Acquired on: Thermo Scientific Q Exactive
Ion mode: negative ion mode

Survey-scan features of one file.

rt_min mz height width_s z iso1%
14.27 407.089 9.9e4 17 - -
14.27 194.937 5.8e4 19 - -
14.27 275.065 5.3e4 14 - -
14.27 276.874 4.2e4 17 - -
14.29 472.207 9.7e4 14 - -
14.29 229.093 8.7e4 13 - -
14.29 214.905 5.0e4 16 - -
14.29 160.001 4.3e4 30 - -
14.32 143.970 1.1e5 17 - -
14.32 238.859 9.3e4 29 - -
14.32 280.043 8.3e4 24 - -
14.32 434.794 6.0e4 26 - -
14.32 294.960 4.8e4 14 - -
14.32 230.913 4.4e4 24 - -
14.34 236.861 4.1e5 27 - -
14.34 511.146 2.7e5 11 - -
14.34 296.882 2.1e5 18 - -
14.34 174.934 1.6e5 21 - -
14.34 412.167 1.5e5 14 - -
14.34 203.991 7.5e4 33 - -
14.34 314.980 6.7e4 20 - -
14.34 128.045 5.6e4 113 - -
14.34 330.870 5.4e4 17 - -
14.34 454.898 5.3e4 10 - -
14.34 335.138 4.9e4 13 - -
14.34 253.983 4.7e4 14 - -
14.34 299.989 4.6e4 13 - -
14.34 494.833 4.5e4 10 - -
14.34 450.122 4.4e4 10 - -
14.36 216.028 3.1e5 20 - -
14.36 350.869 2.5e5 13 - -
14.36 451.126 2.4e5 13 - -
14.36 334.838 2.1e5 24 - -
14.36 159.939 1.4e5 14 - -
14.36 352.145 1.4e5 13 - -
14.36 609.124 1.1e5 10 - -
14.36 432.815 8.9e4 14 - -
14.36 588.833 8.4e4 10 - -
14.36 172.001 8.0e4 17 - -
14.36 492.854 7.6e4 11 - -
14.36 336.971 7.5e4 14 - -
14.36 196.926 6.6e4 17 - -
14.36 549.102 4.5e4 11 - -
14.36 298.861 4.3e4 18 - -
14.36 356.922 4.2e4 11 - -
14.36 454.880 4.2e4 11 - -
14.39 212.957 4.3e5 14 - -
14.39 450.921 3.1e5 10 1 12
14.39 490.856 2.5e5 10 - -
14.39 452.901 1.9e5 10 - -
14.39 394.859 1.9e5 14 - -
14.39 354.924 1.5e5 13 - -
14.39 290.934 1.2e5 16 - -
14.39 492.835 1.1e5 13 - -
14.39 506.887 9.9e4 11 - -
14.39 134.943 8.3e4 17 - -
14.39 448.846 8.0e4 10 - -
14.39 388.911 7.4e4 13 - -
14.39 328.890 7.1e4 14 - -
14.39 530.791 6.4e4 7 - -
14.39 396.857 6.0e4 13 - -
14.39 97.977 5.5e4 10 - -
14.39 590.813 5.5e4 11 - -
14.39 548.898 5.5e4 10 - -
14.39 239.968 4.7e4 18 - -
14.39 298.880 4.6e4 18 - -
14.39 95.986 4.5e4 31 - -
14.39 272.969 4.2e4 18 - -
14.41 156.929 3.1e5 10 - -
14.41 192.957 3.0e5 23 - -
14.41 256.947 3.0e5 14 - -
14.41 132.946 2.4e5 18 - -
14.41 374.949 1.3e5 16 - -
14.41 159.965 8.8e4 31 - -
14.41 550.877 8.3e4 10 - -
14.41 336.836 7.3e4 17 - -
14.41 214.955 6.1e4 16 - -
14.41 336.817 5.9e4 30 - -
14.41 396.838 5.3e4 14 - -
14.41 299.002 5.3e4 23 - -
14.41 144.973 5.0e4 11 - -
14.41 152.035 4.8e4 151 - -
14.41 337.945 4.2e4 10 - -
14.43 158.997 9.0e4 16 - -
14.43 120.012 7.2e4 31 - -
14.43 216.994 5.8e4 29 - -
14.43 139.975 5.2e4 27 - -
14.43 127.040 5.1e4 148 - -
14.46 240.020 1.4e5 31 - -
14.46 292.827 4.5e4 29 - -
14.46 219.175 4.0e4 41 - -
14.48 116.959 1.5e5 33 - -
14.48 156.968 9.1e4 17 - -
14.51 157.011 4.6e4 20 - -
14.53 219.002 1.3e5 33 - -
14.55 121.014 4.4e4 14 - -
14.58 160.949 2.6e5 33 - -
14.58 241.012 1.6e5 33 - -
14.58 77.015 1.3e5 9 - -
14.58 130.060 4.2e4 26 - -
14.60 156.928 3.9e5 9 - -
14.60 199.097 4.6e4 78 - -
14.62 204.986 2.0e5 34 - -
14.62 106.041 6.1e4 27 - -
14.62 229.009 5.2e4 139 - -
14.62 132.982 4.0e4 24 - -
14.65 95.980 1.3e5 29 - -
14.65 112.985 1.1e5 141 - -
14.65 96.969 8.7e4 29 - -
14.65 135.895 8.0e4 20 - -
14.65 121.014 5.7e4 9 - -
14.65 117.955 4.7e4 31 - -
14.67 162.939 2.1e5 19 - -
14.67 161.944 6.2e4 22 - -
14.70 93.046 5.9e4 24 - -
14.72 76.970 1.9e5 43 - -
14.75 278.929 1.1e5 9 - -
14.75 236.918 1.0e5 7 - -
14.75 220.887 9.8e4 10 - -
14.75 96.977 8.6e4 29 - -
14.75 318.864 6.0e4 12 - -
14.77 136.891 2.2e5 22 - -
14.77 189.013 1.6e5 13 - -
14.77 203.028 8.5e4 10 - -
14.77 270.003 8.3e4 23 - -
14.77 188.905 7.1e4 22 - -
14.77 132.900 4.0e4 17 - -
14.79 220.944 1.7e5 8 - -
14.79 77.015 1.3e5 17 - -
14.79 144.975 1.2e5 8 - -
14.79 286.916 1.0e5 6 - -
14.79 176.044 4.2e4 6 - -
14.82 196.983 1.7e5 11 - -
14.82 368.919 8.3e4 6 - -
14.82 188.939 6.4e4 7 - -
14.82 228.931 4.8e4 6 - -
14.82 256.995 4.3e4 6 - -
14.84 116.972 4.4e5 6 - -
14.84 262.955 4.1e5 10 - -
14.84 96.976 3.7e5 7 - -
14.84 101.981 2.3e5 6 - -
14.84 76.970 2.1e5 6 - -
14.84 313.171 1.6e5 8 - -
14.84 100.985 1.4e5 11 - -
14.84 302.947 1.2e5 8 - -
14.84 384.950 1.1e5 6 - -
14.84 237.953 1.0e5 4 - -
14.84 162.960 9.1e4 6 - -
14.84 118.927 8.9e4 8 - -
14.84 310.935 7.7e4 7 - -
14.84 201.076 5.2e4 20 - -
14.84 254.961 4.7e4 6 - -
14.84 167.071 4.5e4 11 - -
14.84 122.025 4.4e4 13 - -
14.86 224.165 4.4e5 7 1 16
14.86 344.958 3.1e5 8 - -
14.86 426.961 2.3e5 11 - -
14.86 352.945 2.2e5 12 - -
14.86 232.979 2.2e5 4 - -
14.86 270.942 2.0e5 7 - -
14.86 258.986 1.4e5 10 - -
14.86 235.181 1.2e5 7 - -
14.86 235.953 1.1e5 6 - -
14.86 173.957 1.0e5 6 - -
14.86 178.983 8.1e4 7 - -
14.86 293.999 8.0e4 4 - -
14.89 434.948 2.0e5 11 - -
14.89 156.001 1.6e5 33 - -
14.89 283.028 7.7e4 15 - -
14.89 156.028 7.3e4 10 - -
14.89 548.956 7.0e4 7 - -
14.89 451.982 5.7e4 10 - -
14.89 630.959 5.1e4 7 - -
14.91 186.038 4.5e5 10 - -
14.91 120.016 4.5e5 14 - -
14.91 166.983 3.7e5 11 - -
14.91 180.037 3.6e5 11 - -
14.91 516.951 2.1e5 12 - -
14.91 508.963 2.1e5 12 - -
14.91 181.087 1.5e5 12 - -
14.91 227.005 1.5e5 7 - -
14.91 137.027 1.4e5 12 - -
14.91 245.097 1.3e5 6 - -
14.91 352.213 1.3e5 7 - -
14.91 483.965 1.1e5 6 - -
14.91 215.014 1.0e5 10 - -
14.91 268.041 1.0e5 8 - -
14.91 395.173 1.0e5 10 - -
14.91 117.001 9.9e4 7 - -
14.91 267.090 9.5e4 10 - -
14.93 442.992 3.2e5 11 - -
14.93 197.048 2.9e5 12 - -
14.93 343.001 2.6e5 14 - -
14.93 236.065 2.0e5 22 - -
14.93 390.000 1.8e5 9 - -
14.93 140.984 1.8e5 7 - -
14.93 375.178 1.5e5 12 - -
14.93 494.969 1.4e5 6 - -
14.93 524.966 1.3e5 6 - -
14.93 263.148 1.3e5 16 - -
